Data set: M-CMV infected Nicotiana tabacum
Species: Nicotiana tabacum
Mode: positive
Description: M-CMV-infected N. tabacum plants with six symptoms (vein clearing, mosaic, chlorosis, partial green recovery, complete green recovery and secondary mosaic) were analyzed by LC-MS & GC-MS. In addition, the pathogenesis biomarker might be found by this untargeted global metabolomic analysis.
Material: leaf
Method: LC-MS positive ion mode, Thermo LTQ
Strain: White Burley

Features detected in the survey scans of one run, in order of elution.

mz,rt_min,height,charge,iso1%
730.5,6.09,1.3e4,-,-
860.8,6.10,3.0e4,-,-
687.6,6.10,2.9e4,-,-
224.0,6.10,2.6e4,-,-
957.2,6.10,2.5e4,-,-
917.6,6.10,1.9e4,-,-
960.6,6.10,1.9e4,-,-
893.5,6.10,1.7e4,-,-
777.6,6.10,1.4e4,-,-
573.6,6.10,1.3e4,-,-
878.5,6.10,2.1e4,-,-
719.4,6.10,1.3e4,-,-
690.0,6.11,3.8e4,-,-
901.8,6.11,3.7e4,-,-
621.1,6.11,2.8e4,-,-
426.2,6.11,2.6e4,-,-
862.8,6.11,2.5e4,-,-
440.4,6.11,2.4e4,-,-
496.2,6.11,2.3e4,-,-
433.5,6.11,2.0e4,-,-
695.2,6.11,1.8e4,-,-
265.1,6.11,1.6e4,-,-
739.0,6.11,1.6e4,-,-
944.7,6.11,1.5e4,-,-
857.3,6.11,1.3e4,-,-
454.1,6.12,7.0e4,1,14
828.8,6.12,5.8e4,-,-
407.4,6.12,2.9e4,-,-
556.7,6.12,2.5e4,-,-
696.2,6.12,2.1e4,-,-
877.5,6.12,1.9e4,-,-
416.6,6.12,3.1e4,-,-
893.9,6.12,2.5e4,-,-
694.8,6.12,1.5e4,-,-
903.5,6.13,6.1e4,-,-
391.6,6.13,1.7e4,-,-
776.6,6.13,1.6e4,-,-
836.7,6.13,1.5e4,-,-
612.3,6.14,7.7e4,1,44
906.3,6.14,7.2e4,1,76
614.3,6.14,2.9e4,-,-
649.9,6.15,3.9e4,-,-
815.0,6.15,3.3e4,-,-
821.1,6.15,2.0e4,-,-
831.8,6.15,2.0e4,-,-
536.2,6.15,1.5e4,-,-
671.5,6.15,3.9e4,-,-
668.4,6.15,3.7e4,1,65
928.6,6.15,3.4e4,-,-
652.6,6.15,1.6e4,-,-
922.7,6.15,1.6e4,-,-
945.8,6.15,1.5e4,1,85
195.0,6.15,1.4e4,-,-
893.1,6.15,1.4e4,-,-
886.0,6.16,7.5e4,-,-
890.5,6.16,4.3e4,-,-
841.7,6.16,3.7e4,-,-
980.2,6.16,3.6e4,-,-
707.0,6.16,3.2e4,-,-
633.9,6.16,2.1e4,-,-
301.3,6.16,1.9e4,-,-
938.5,6.16,1.9e4,-,-
387.8,6.16,1.7e4,-,-
960.5,6.17,6.0e4,1,68
854.0,6.17,5.8e4,-,-
902.7,6.17,4.6e4,-,-
981.2,6.17,3.9e4,-,-
681.4,6.17,3.9e4,-,-
872.7,6.17,2.5e4,-,-
956.5,6.17,2.5e4,-,-
937.0,6.17,2.3e4,-,-
730.0,6.17,1.7e4,-,-
952.7,6.17,1.5e4,1,92
808.6,6.17,1.5e4,-,-
722.8,6.17,1.4e4,-,-
628.4,6.18,5.7e4,1,42
848.7,6.18,4.8e4,1,64
982.2,6.18,4.1e4,1,75
873.9,6.18,3.0e4,-,-
959.6,6.18,2.6e4,-,-
672.4,6.18,2.4e4,1,70
634.6,6.18,2.4e4,-,-
879.2,6.18,2.1e4,-,-
670.6,6.18,1.8e4,-,-
837.1,6.18,1.8e4,-,-
988.9,6.18,1.7e4,1,69
987.8,6.18,1.7e4,-,-
948.3,6.18,1.5e4,-,-
754.5,6.18,1.5e4,-,-
951.8,6.18,1.4e4,-,-
829.8,6.18,7.5e4,1,59
911.8,6.18,7.5e4,-,-
664.5,6.18,5.3e4,-,-
824.7,6.18,2.6e4,-,-
820.7,6.18,2.6e4,-,-
698.4,6.18,2.4e4,-,-
979.6,6.18,2.2e4,-,-
672.7,6.18,2.2e4,-,-
836.4,6.18,2.2e4,-,-
954.4,6.18,2.2e4,1,87
